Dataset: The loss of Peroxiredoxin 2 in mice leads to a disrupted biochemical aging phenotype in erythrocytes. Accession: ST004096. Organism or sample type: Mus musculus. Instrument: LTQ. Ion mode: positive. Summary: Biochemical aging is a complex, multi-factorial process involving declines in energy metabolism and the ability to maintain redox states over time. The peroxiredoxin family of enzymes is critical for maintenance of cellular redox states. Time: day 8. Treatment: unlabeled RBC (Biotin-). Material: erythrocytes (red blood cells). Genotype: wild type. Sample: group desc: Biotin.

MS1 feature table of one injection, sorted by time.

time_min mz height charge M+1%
2.09 194.0 2.0e4 - -
2.10 255.2 1.9e4 - -
2.10 233.3 1.8e4 - -
2.10 235.1 1.4e4 - -
2.11 229.0 4.2e4 - -
2.11 230.0 1.9e4 - -
2.11 190.1 1.6e4 - -
2.12 392.1 1.4e4 - -
2.13 279.9 5.3e4 1 17
2.14 329.9 1.8e4 - -
2.14 402.3 1.2e4 1 35
2.15 394.4 4.9e4 - -
2.17 165.0 2.6e4 - -
2.17 417.3 1.9e4 - -
2.17 146.1 4.9e4 - -
2.17 410.6 1.7e4 - -
2.17 128.2 1.2e4 - -
2.17 259.9 1.2e4 - -
2.18 411.5 3.3e4 - -
2.19 300.3 3.0e4 - -
2.19 301.1 1.4e4 - -
2.20 323.4 1.0e4 - -
2.20 178.1 2.1e4 - -
2.21 113.2 1.4e4 - -
2.21 316.2 1.3e4 - -
2.21 295.1 1.2e4 - -
2.22 254.0 1.4e4 - -
2.22 318.0 1.4e4 - -
2.22 340.0 1.3e4 - -
2.22 314.0 1.3e4 - -
2.22 381.4 1.2e4 1 38
2.22 309.1 1.2e4 - -
2.22 340.7 1.1e4 - -
2.22 310.1 1.0e4 - -
2.22 232.2 4.0e4 - -
2.22 604.0 3.8e4 1 41
2.22 518.0 1.4e4 - -
2.22 519.0 1.3e4 - -
2.22 294.2 1.2e4 - -
2.22 354.9 1.2e4 - -
